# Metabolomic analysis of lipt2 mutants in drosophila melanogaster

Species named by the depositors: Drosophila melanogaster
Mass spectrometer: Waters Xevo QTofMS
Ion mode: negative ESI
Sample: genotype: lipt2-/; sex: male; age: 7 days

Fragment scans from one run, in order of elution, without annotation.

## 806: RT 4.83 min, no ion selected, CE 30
59.0156 83,
70.9468 11,
71.0102 11,
72.9929 11,
78.9617 17,
87.0116 100,
89.0223 17,
92.9284 28,
94.9308 33,
96.9705 22,
100.9340 22,
102.9499 29,
108.9016 39,
110.8979 50,
112.9825 17,
116.9692 33,
118.9333 22,
126.9995 22,
141.0189 94,
142.9711 17,
156.9928 28,
162.8327 17,
168.8170 17,
197.0436 22,
202.0863 17,
202.9856 17,
216.9924 33,
258.7547 17

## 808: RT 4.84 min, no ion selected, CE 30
59.0130 100,
70.9453 12,
71.0114 12,
74.9394 8,
78.9594 17,
79.9657 12,
87.0111 71,
89.3057 8,
92.9301 25,
94.9233 21,
100.9310 8,
108.9010 42,
110.9015 28,
112.8931 12,
112.9940 8,
116.9285 21,
116.9675 17,
118.9262 25,
119.0199 8,
126.9985 17,
141.0156 29,
142.9583 21,
156.9856 25,
160.8422 21,
162.8271 17,
192.9644 12,
202.9733 17,
216.9967 29

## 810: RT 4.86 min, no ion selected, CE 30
54.1366 8,
59.0159 100,
59.4869 8,
70.9415 12,
72.9461 12,
79.9601 12,
87.0085 92,
92.9301 24,
94.9275 8,
96.9675 16,
108.9014 32,
110.9001 28,
111.0247 8,
116.9251 16,
125.8682 16,
132.9480 12,
132.9844 12,
141.0128 52,
144.9655 16,
156.9828 20,
160.8482 12,
160.9423 12,
164.8100 12,
166.0189 28,
170.8406 17,
172.8315 16,
217.0124 40,
242.7956 12

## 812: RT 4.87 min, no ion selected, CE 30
59.0162 100,
78.9649 18,
87.0131 54,
92.9308 29,
94.9239 32,
96.9774 15,
100.9327 11,
108.9061 29,
110.8986 21,
116.9333 25,
116.9774 7,
118.9228 11,
132.9505 18,
141.0264 14,
141.8640 11,
143.0430 11,
156.9855 14,
160.8454 18,
162.8383 17,
166.0235 14,
168.8591 11,
192.9628 18,
197.0471 11,
201.8314 11,
202.9923 11,
217.0087 11,
217.0535 11,
219.8359 11

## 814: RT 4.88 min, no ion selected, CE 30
59.0169 100,
70.9535 12,
78.9537 15,
87.0079 50,
88.6808 8,
89.0244 8,
92.9365 12,
94.9200 31,
96.9683 19,
100.9353 12,
101.9361 8,
108.9090 19,
110.9003 27,
112.7982 8,
116.9288 19,
118.9221 8,
118.9695 12,
119.0095 12,
119.0403 8,
127.0018 12,
134.9412 12,
136.8944 8,
141.0212 31,
156.9894 27,
162.8327 12,
166.0070 22,
197.0271 15,
217.0058 31

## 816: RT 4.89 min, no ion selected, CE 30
59.0143 71,
70.9492 25,
71.6613 7,
72.9495 11,
78.9636 18,
80.9609 11,
87.0075 100,
92.9227 21,
94.9317 18,
96.9748 14,
108.9015 33,
110.8975 32,
116.9308 14,
116.9725 22,
118.9245 11,
126.9994 14,
141.0186 29,
144.9645 11,
156.9851 21,
160.8419 32,
162.8429 14,
166.0221 14,
172.9985 17,
197.0277 11,
202.9865 11,
203.8264 11,
217.0028 39,
244.9886 7

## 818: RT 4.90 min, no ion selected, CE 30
59.0177 81,
60.1909 8,
70.9422 19,
72.9416 8,
78.9627 12,
87.0091 100,
89.6356 8,
96.3286 8,
99.9239 12,
100.9311 12,
104.2569 8,
108.9087 23,
110.9053 17,
111.0113 8,
111.5462 8,
116.9235 15,
116.9604 12,
118.9228 8,
132.9460 19,
141.0134 35,
142.9790 12,
144.9645 12,
156.9841 30,
162.8426 12,
166.8703 12,
202.9865 12,
209.6820 12,
217.0005 21

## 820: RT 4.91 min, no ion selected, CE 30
59.0141 59,
70.9473 9,
72.9495 9,
87.0073 100,
92.9325 15,
94.9254 15,
108.9064 26,
110.8944 18,
111.0188 12,
112.9859 9,
125.0423 6,
132.9493 19,
139.0080 9,
141.0158 29,
142.9680 12,
144.9706 12,
146.9807 6,
156.9854 15,
159.0000 6,
160.8440 23,
160.9365 6,
162.9250 6,
166.8656 6,
174.9761 9,
182.9175 9,
217.0043 18,
316.7335 9,
608.5496 9

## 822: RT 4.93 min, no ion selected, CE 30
59.0151 57,
65.4552 6,
70.9602 6,
78.9289 6,
87.0094 100,
88.0077 6,
89.3779 6,
92.9284 15,
94.9240 15,
96.9769 15,
108.9001 20,
110.8966 23,
111.0216 18,
116.9308 12,
118.9338 20,
128.0358 9,
132.9480 9,
141.0203 22,
156.9900 26,
160.9385 9,
162.8355 23,
166.0084 9,
173.0040 11,
192.9638 12,
197.0176 12,
202.9835 9,
203.8387 15,
217.0004 34

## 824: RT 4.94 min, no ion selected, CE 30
59.0149 41,
72.9530 6,
87.0089 100,
88.0176 6,
92.9329 8,
94.9252 14,
96.9694 8,
99.9364 6,
108.9030 19,
110.9051 8,
111.0198 10,
112.9920 6,
116.9276 6,
116.9694 6,
117.9290 6,
126.9855 6,
132.9424 6,
141.0076 16,
144.9673 10,
156.9908 10,
160.8459 6,
162.8369 18,
168.8332 8,
169.0083 8,
170.8385 12,
197.0079 12,
217.0186 14,
316.7090 8

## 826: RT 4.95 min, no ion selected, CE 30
59.0155 32,
72.9483 11,
78.9615 5,
83.0045 5,
87.0090 100,
88.0123 6,
92.9251 11,
94.9254 8,
100.9331 8,
102.9619 5,
108.9027 6,
110.8998 12,
111.0183 5,
116.9812 5,
127.0070 10,
137.0319 5,
141.0163 12,
144.9632 6,
154.0330 5,
155.0082 5,
156.9900 8,
160.9446 8,
162.8445 5,
168.8327 5,
170.8309 6,
173.0155 8,
197.0366 5,
217.0023 14

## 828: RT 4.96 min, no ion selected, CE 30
59.0149 38,
70.9471 9,
78.9569 5,
87.0098 100,
89.0306 7,
92.9328 9,
94.9241 14,
108.8963 18,
118.9189 8,
126.9940 5,
140.1104 5,
141.0250 9,
144.9582 5,
156.9920 11,
160.8424 5,
160.9478 12,
162.8435 14,
162.9389 7,
168.8419 7,
172.8399 9,
174.9895 9,
184.9835 5,
197.0088 17,
213.0000 5,
217.0082 20

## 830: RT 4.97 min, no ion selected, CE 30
59.0188 43,
74.0245 6,
78.9643 6,
87.0099 100,
92.9325 11,
94.9244 4,
96.9661 4,
104.0334 7,
108.9056 13,
110.9033 9,
118.9221 6,
126.9994 6,
141.0222 4,
144.9669 9,
155.0138 6,
156.9825 7,
160.8400 7,
162.8401 6,
169.0248 5,
173.0098 4,
174.9946 4,
184.9975 7,
197.0083 4,
217.0028 10

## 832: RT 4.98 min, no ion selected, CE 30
59.0141 27,
74.0286 5,
87.0077 100,
94.9230 8,
108.9024 11,
110.9022 5,
137.0262 11,
141.0167 14,
144.9657 10,
156.9999 10,
160.8444 8,
160.9436 8,
162.8423 5,
216.9949 5

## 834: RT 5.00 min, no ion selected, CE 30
59.0154 45,
70.9424 6,
74.0245 6,
87.0103 100,
92.9338 13,
94.9212 6,
99.9258 6,
108.9039 25,
110.9087 10,
118.9245 6,
128.0358 6,
137.0248 12,
141.0113 12,
156.9883 12,
160.8332 8,
160.9406 8,
172.8276 10,
174.8471 10,
174.9983 6,
197.0340 8,
212.9826 8,
217.0118 8,
234.0822 6

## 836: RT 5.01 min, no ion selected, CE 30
59.0147 38,
87.0093 100,
92.9262 15,
96.9252 6,
108.9062 23,
110.9009 17,
114.0492 6,
115.0351 6,
116.9380 6,
116.9739 6,
118.9433 6,
126.9940 6,
128.0427 6,
137.0321 11,
138.0243 6,
141.0130 23,
142.9717 10,
144.9671 10,
156.9899 20,
160.8499 15,
160.9446 6,
162.8386 13,
166.0150 6,
170.8242 8,
172.8208 6,
173.0178 8,
174.9901 6,
216.9986 8

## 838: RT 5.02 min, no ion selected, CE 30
59.0153 100,
70.9489 12,
74.0265 12,
87.0090 82,
89.0184 15,
92.9279 33,
94.9213 6,
101.0352 15,
102.9581 9,
104.9506 6,
110.8941 10,
116.9758 9,
118.9230 15,
132.9513 9,
137.0250 18,
138.9986 9,
141.0175 42,
142.9729 12,
144.9696 15,
154.0230 6,
156.9830 21,
162.8404 15,
170.8394 12,
172.8227 12,
192.9622 15,
197.0235 12,
216.9974 33,
221.8312 9

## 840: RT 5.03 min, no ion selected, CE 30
59.0151 100,
70.9465 11,
72.9470 11,
74.0258 15,
87.0078 96,
92.9300 41,
108.9028 26,
110.9060 16,
112.9842 11,
116.9278 19,
116.9715 15,
118.9192 11,
122.0194 11,
137.0233 11,
141.0162 30,
144.9598 19,
146.9635 11,
156.9866 30,
159.0062 11,
160.8349 20,
160.9567 11,
162.8336 15,
197.0329 11,
201.8254 11,
202.9902 11,
203.8333 11,
204.0940 11,
217.0121 41

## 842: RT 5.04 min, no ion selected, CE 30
59.0150 100,
74.0219 16,
86.0662 10,
87.0124 58,
92.9301 30,
94.9192 10,
101.4826 6,
102.9281 6,
108.9022 19,
110.8951 13,
112.9867 13,
116.9282 10,
116.9742 10,
126.9979 16,
132.9456 10,
134.8653 13,
141.0174 28,
142.9745 10,
144.9524 10,
154.0171 10,
156.9920 36,
160.8377 10,
162.8284 10,
172.8352 10,
200.0962 10,
201.8425 13,
203.0011 15,
217.0031 32

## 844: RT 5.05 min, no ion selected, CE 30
53.3768 10,
59.0165 100,
60.0157 25,
70.9465 32,
78.9231 10,
78.9626 20,
87.0116 93,
92.9310 40,
99.9123 15,
101.0157 15,
108.9001 25,
110.9044 45,
112.9095 10,
115.0254 20,
116.9758 15,
125.8694 10,
126.9855 15,
127.0069 18,
127.0428 20,
139.0021 10,
141.0151 30,
142.0347 10,
145.0539 40,
156.9898 36,
160.8401 25,
173.0019 15,
197.0296 20,
217.0075 45

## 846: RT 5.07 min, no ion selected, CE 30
59.0154 100,
70.9465 9,
72.9539 12,
78.9621 12,
83.0478 12,
87.0069 9,
92.9258 21,
94.9262 18,
100.9309 9,
108.9028 10,
110.8958 9,
112.9033 9,
116.9226 11,
116.9777 9,
118.9224 9,
126.9945 15,
127.0407 9,
132.9401 9,
140.1052 9,
141.0185 21,
142.9674 12,
145.0439 9,
156.9915 26,
158.9890 12,
162.8387 21,
162.9346 12,
192.9629 12,
202.9915 18

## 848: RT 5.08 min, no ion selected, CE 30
59.0154 100,
72.9439 37,
78.9594 21,
87.0139 16,
92.9233 21,
94.9179 21,
94.9428 16,
99.9239 16,
100.9311 16,
102.9600 16,
108.9040 47,
110.9016 53,
116.9738 21,
118.9297 16,
126.9995 26,
132.9535 32,
141.0180 84,
142.9621 13,
145.0525 58,
156.9890 37,
160.8459 16,
162.8376 21,
169.9673 16,
173.0165 16,
174.9796 16,
197.0413 21,
202.9858 26,
217.0060 47

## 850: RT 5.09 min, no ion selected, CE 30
59.0176 100,
62.5695 8,
70.9522 12,
72.9466 8,
73.0344 17,
74.0257 8,
74.9401 17,
86.9963 8,
92.9284 21,
94.9276 13,
108.9010 34,
110.9063 30,
116.9262 17,
116.9677 13,
126.9995 21,
141.0107 13,
142.9711 13,
156.9754 46,
160.8459 25,
162.8404 21,
174.8290 13,
192.9656 13,
197.0300 13,
201.8438 21,
202.9926 17,
216.9975 25,
219.8508 13,
258.7528 13

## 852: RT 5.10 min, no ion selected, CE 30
59.0160 100,
60.1051 7,
70.9438 7,
72.9461 10,
73.2365 7,
86.9964 7,
87.0170 7,
92.9280 24,
94.9246 14,
108.9014 24,
110.9015 26,
116.9262 7,
118.9782 7,
119.0356 10,
132.9397 14,
134.0461 10,
141.0163 34,
143.0320 10,
158.9862 10,
162.8284 10,
166.0080 14,
168.8390 14,
170.4556 10,
170.8240 10,
182.8495 11,
197.0143 10,
216.9997 34,
240.8068 10

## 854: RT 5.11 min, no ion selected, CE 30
59.0160 100,
70.9505 24,
72.9470 21,
78.9599 14,
87.0087 19,
92.9310 38,
94.9229 24,
101.0583 10,
102.9536 10,
108.9037 81,
110.8712 10,
110.8996 20,
112.9861 14,
116.9363 19,
116.9807 14,
118.9159 14,
119.0372 10,
141.0142 29,
145.0561 14,
156.9893 43,
160.8454 25,
168.8410 14,
174.8515 14,
192.9399 24,
201.8284 19,
203.8318 14,
217.0132 52,
242.7886 19

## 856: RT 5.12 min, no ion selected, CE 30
59.0157 100,
61.4293 8,
71.0102 8,
72.9437 21,
78.9231 8,
85.0365 12,
87.0153 12,
94.9192 12,
96.9655 25,
108.9049 62,
110.9064 25,
116.9694 12,
118.9250 21,
127.0035 17,
129.0276 12,
132.9495 21,
134.8997 12,
141.0158 39,
142.9702 20,
145.0545 17,
156.9943 29,
160.8477 12,
162.8334 17,
168.8507 21,
173.0311 17,
192.9599 12,
200.1032 12,
217.0048 21

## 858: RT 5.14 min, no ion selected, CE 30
59.0166 100,
60.0173 11,
92.9275 21,
94.9251 25,
100.9290 11,
102.9256 11,
106.3128 7,
108.9005 27,
110.9092 11,
116.9316 11,
116.9803 25,
118.9192 11,
119.0404 7,
119.5424 7,
120.9292 7,
127.0074 7,
127.0391 7,
132.9368 16,
134.0475 21,
141.0164 33,
150.0324 7,
156.9880 21,
160.8366 18,
164.8368 11,
178.9417 11,
202.9856 11,
203.8381 11,
217.0092 32

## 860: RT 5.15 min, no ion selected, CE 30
59.0151 100,
72.9461 18,
87.0145 24,
94.9214 29,
100.9353 18,
108.9015 41,
110.9034 34,
116.9774 12,
118.9297 24,
122.4081 12,
127.0095 29,
129.9313 12,
130.9631 12,
132.9514 12,
134.0465 12,
141.0127 35,
146.9615 24,
156.9878 32,
160.8436 24,
162.8414 47,
170.8154 18,
173.0020 24,
174.8434 18,
197.0322 18,
200.0967 18,
201.8340 18,
202.9930 23,
216.9983 59

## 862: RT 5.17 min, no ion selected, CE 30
59.0152 90,
70.9489 42,
78.9600 25,
87.0034 50,
92.9240 42,
100.9376 33,
108.9029 69,
110.8983 50,
116.9332 25,
116.9701 42,
118.9202 33,
127.0067 33,
132.9477 33,
134.0451 100,
141.0128 75,
146.9656 25,
156.9937 39,
160.8436 55,
162.8451 33,
164.9968 33,
168.8352 25,
170.8345 25,
174.9840 43,
179.8635 25,
203.8336 25,
216.9996 67,
258.7665 42,
428.1449 30

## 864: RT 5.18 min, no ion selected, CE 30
59.0153 100,
70.9478 11,
72.9470 11,
78.9628 11,
87.0136 14,
92.9244 21,
94.9266 21,
100.9328 11,
101.0299 11,
102.9633 11,
108.9040 29,
110.9065 11,
112.9956 11,
116.9218 18,
118.9221 18,
128.9498 11,
134.0429 68,
134.9488 11,
141.0147 27,
142.9663 18,
156.9869 14,
160.8423 23,
162.8440 14,
172.8308 13,
173.0100 14,
197.0388 14,
217.0017 29,
219.8408 18

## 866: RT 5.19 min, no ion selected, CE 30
59.0154 100,
70.9473 22,
92.9296 28,
94.9235 21,
102.9614 12,
108.9041 50,
110.8975 29,
116.9286 17,
116.9739 12,
118.9234 21,
118.9717 8,
125.0528 8,
127.0058 17,
132.9367 8,
134.0468 38,
141.0138 42,
156.9895 29,
160.8475 21,
162.8413 23,
168.8411 17,
173.0099 12,
174.8332 17,
174.9930 12,
178.8634 17,
214.9502 12,
217.0055 17,
428.1453 12,
734.0868 12

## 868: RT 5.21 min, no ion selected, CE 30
59.0171 100,
70.9521 24,
73.0203 12,
78.9583 18,
88.0315 18,
92.9332 41,
94.9231 18,
100.9503 24,
108.9087 51,
110.9024 59,
111.0379 12,
112.8931 18,
112.9974 12,
116.9297 12,
116.9738 12,
118.9306 41,
134.0509 53,
134.8994 18,
134.9436 18,
141.0198 53,
142.9769 24,
156.9834 41,
160.8400 29,
164.8376 29,
201.8401 18,
217.0070 92,
428.1712 35,
750.3176 18

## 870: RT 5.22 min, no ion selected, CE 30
59.0156 100,
70.9468 10,
72.9494 10,
73.0336 15,
92.9266 30,
94.9277 30,
99.0117 25,
100.9372 15,
102.9631 20,
108.9019 55,
109.6860 10,
110.9069 45,
112.9017 16,
116.9263 10,
118.9225 15,
120.9294 15,
134.0462 36,
134.8969 25,
135.0434 18,
141.0147 55,
142.9824 15,
156.9879 37,
160.8378 15,
162.8403 25,
173.0237 25,
201.8362 15,
216.9987 20,
298.7638 20

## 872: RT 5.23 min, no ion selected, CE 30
59.0158 100,
70.9489 33,
71.0199 22,
87.0124 33,
89.0273 17,
92.9376 22,
94.9270 28,
99.0108 22,
100.9347 22,
108.9009 44,
110.8986 55,
116.9352 17,
118.9790 22,
127.0069 33,
134.0539 22,
141.0184 67,
142.9792 17,
147.0497 17,
156.9927 26,
158.9988 22,
160.8540 17,
162.8380 17,
168.8339 28,
173.0145 23,
174.9942 22,
197.0326 33,
201.8284 22,
216.9971 39

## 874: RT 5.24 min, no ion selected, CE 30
59.0153 100,
60.0177 9,
70.9531 18,
78.9638 9,
89.0223 9,
92.9285 24,
94.9368 12,
96.9678 9,
100.9296 9,
102.9657 9,
108.9029 39,
110.9000 15,
112.0356 9,
116.9285 15,
116.9745 12,
118.9230 15,
126.9995 9,
134.9364 9,
141.0143 18,
142.9501 9,
142.9867 9,
147.0730 24,
156.9843 18,
160.8428 12,
162.8445 9,
170.9130 9,
217.0075 12,
258.7655 12

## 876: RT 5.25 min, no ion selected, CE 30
59.0145 100,
69.0013 9,
74.9406 9,
92.9295 19,
94.9258 15,
99.0009 9,
99.9315 9,
100.9277 9,
101.0265 9,
108.9010 22,
110.9030 15,
112.9041 11,
116.9695 9,
118.9332 9,
126.9944 10,
134.0521 9,
141.0188 43,
144.8763 9,
147.0654 65,
151.0187 9,
156.9921 28,
160.8437 12,
170.8346 15,
174.9833 12,
197.0331 19,
202.9951 12,
216.9971 22,
428.1256 12

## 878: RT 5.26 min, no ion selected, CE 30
59.0165 100,
70.9451 12,
73.0308 6,
74.9406 9,
92.9288 15,
94.9231 9,
96.9646 9,
100.9341 12,
102.9503 9,
108.9047 30,
110.9051 26,
111.0143 6,
112.0411 9,
116.9334 9,
118.9298 9,
127.0055 15,
141.0155 21,
142.9600 9,
147.0630 68,
156.9842 12,
160.8493 15,
162.8413 24,
172.8329 12,
178.9315 9,
201.8404 12,
217.0084 21,
221.0045 12,
818.3002 9

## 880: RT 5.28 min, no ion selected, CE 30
59.0151 100,
60.5012 5,
69.0192 5,
71.0294 5,
92.9257 8,
100.9345 7,
102.9329 12,
106.0381 5,
108.9082 24,
110.8964 20,
113.0345 5,
116.9756 12,
118.9222 5,
127.0048 8,
134.9471 5,
141.0144 14,
142.9769 7,
147.0646 80,
148.0664 7,
156.9874 17,
159.0121 7,
160.8441 11,
162.8469 10,
168.8394 15,
174.9844 7,
202.9915 11,
216.9973 27,
390.5862 7

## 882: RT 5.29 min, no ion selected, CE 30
59.0158 100,
72.9411 14,
92.9225 12,
94.9293 7,
100.9315 10,
108.9029 26,
110.9015 21,
112.0428 7,
112.9961 10,
116.9317 7,
116.9714 12,
118.9263 10,
127.0088 7,
132.9491 19,
141.0198 31,
142.9769 7,
147.0630 67,
148.0602 7,
156.9965 24,
162.8241 12,
170.8511 7,
174.8453 7,
174.9950 14,
181.0730 10,
182.8553 14,
207.0272 10,
217.0108 14,
302.7275 7

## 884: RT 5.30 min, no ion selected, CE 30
59.0159 100,
74.0270 11,
92.9260 32,
94.9254 13,
96.9653 7,
108.9052 34,
110.0349 17,
110.9009 26,
112.9068 8,
116.9766 18,
118.9192 11,
126.9944 9,
141.0225 32,
142.9712 8,
147.0691 50,
156.9827 21,
158.9899 11,
160.8426 21,
162.8463 8,
164.8390 8,
170.8424 11,
172.8377 8,
173.0188 11,
174.9956 11,
178.9441 11,
192.9473 8,
202.9883 8,
217.0072 16

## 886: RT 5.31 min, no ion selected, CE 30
59.0145 100,
70.9389 17,
72.9386 17,
73.0272 12,
74.0203 17,
86.0646 17,
92.9283 29,
94.9243 17,
100.9296 12,
102.9537 12,
108.9075 33,
110.0416 25,
110.9048 27,
116.9283 33,
116.9775 25,
118.9393 12,
126.9995 13,
133.0521 12,
141.0133 54,
142.9699 12,
147.0647 54,
156.9898 47,
160.8410 17,
162.8385 29,
164.8369 12,
168.8434 21,
197.0328 17,
217.0108 28

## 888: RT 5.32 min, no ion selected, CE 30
59.0169 100,
71.0200 26,
72.9497 11,
74.0256 16,
76.0274 16,
78.9627 11,
85.0357 16,
86.0703 11,
89.0223 16,
92.9338 32,
100.9372 16,
108.9009 42,
110.0396 16,
110.8970 37,
118.9870 16,
127.0050 16,
133.0563 21,
141.0115 37,
147.0630 68,
156.9800 26,
160.8416 32,
162.8404 16,
168.8247 16,
186.8145 16,
201.8267 21,
205.0328 16,
217.0076 58,
302.7458 16

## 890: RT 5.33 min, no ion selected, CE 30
59.0152 100,
70.9518 18,
71.0136 50,
72.9481 23,
74.0213 27,
94.9246 21,
99.9302 18,
100.9354 29,
102.9600 23,
108.9049 45,
110.9012 18,
112.9843 23,
116.9722 23,
118.9174 18,
133.0494 73,
141.0149 45,
147.0642 45,
156.9919 18,
160.8381 23,
162.8384 21,
168.8368 27,
170.8335 18,
173.0116 18,
174.9949 23,
192.9581 18,
202.9996 18,
217.0038 55,
300.7469 18

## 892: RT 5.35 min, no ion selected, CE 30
59.0162 45,
61.9868 8,
71.0186 64,
72.9429 10,
78.9619 13,
87.0070 8,
87.0450 15,
92.9271 28,
94.9287 21,
96.9681 10,
101.0248 10,
102.9523 8,
108.9051 19,
110.0320 8,
110.8986 23,
116.9370 9,
118.9249 8,
125.8676 8,
132.9484 10,
133.0502 100,
141.0172 13,
144.9853 8,
156.9945 20,
160.8356 13,
170.8300 15,
197.0345 15,
216.9965 16,
421.0751 13

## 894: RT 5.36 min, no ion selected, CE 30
59.0172 36,
70.9527 6,
71.0146 58,
74.0257 4,
78.9586 14,
87.0425 9,
89.0245 12,
92.9251 12,
94.9283 10,
96.9691 19,
100.9354 4,
102.9503 4,
108.9023 18,
110.0219 4,
110.8960 10,
112.0344 4,
118.9780 4,
127.8669 6,
133.0493 100,
134.0550 16,
141.0121 10,
142.9769 9,
156.9884 9,
160.8544 6,
162.8467 9,
217.0050 13,
323.0380 13,
421.0741 19

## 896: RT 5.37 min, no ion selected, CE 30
59.0148 23,
71.0134 69,
78.9583 12,
87.0415 6,
89.0215 7,
92.9313 14,
94.9278 7,
96.9699 13,
108.8976 7,
110.8990 7,
116.9297 5,
116.9741 5,
126.9901 6,
133.0499 100,
134.0501 26,
138.9854 6,
141.0171 14,
156.9891 5,
160.8481 5,
171.8296 5,
210.9919 6,
217.0038 10,
323.0251 9,
421.0757 10,
422.0803 5

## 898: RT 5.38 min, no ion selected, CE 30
59.0165 22,
71.0142 53,
78.9575 10,
87.0440 8,
89.0261 5,
96.9683 16,
110.9015 6,
111.0240 5,
132.9505 5,
133.0500 100,
134.0482 72,
141.0140 10,
156.9928 6,
170.8247 5,
217.0084 7,
302.0599 8,
323.0332 21,
345.0069 5,
421.0591 6

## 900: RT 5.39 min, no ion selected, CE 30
59.0149 10,
71.0153 45,
78.9606 14,
87.0470 5,
89.0212 5,
96.9706 10,
116.9746 5,
133.0516 63,
134.0478 100,
135.0558 6,
141.0173 5,
156.9920 5,
217.0061 7,
302.0588 14,
304.0610 5,
323.0288 9,
421.0808 8

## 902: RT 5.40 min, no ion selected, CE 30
59.0160 9,
71.0154 26,
78.9602 10,
96.9727 5,
108.9053 9,
133.0501 41,
134.0471 100,
135.0478 9,
156.9906 7,
217.0045 5,
302.0628 14,
323.0297 7

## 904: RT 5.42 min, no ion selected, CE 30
59.0144 12,
71.0141 16,
78.9607 4,
96.9692 6,
133.0485 37,
134.0473 100,
135.0432 6,
302.0673 9,
323.0221 8

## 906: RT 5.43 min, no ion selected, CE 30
59.0153 7,
71.0152 9,
133.0498 25,
134.0467 100,
135.0494 9,
156.9871 7,
302.0636 9
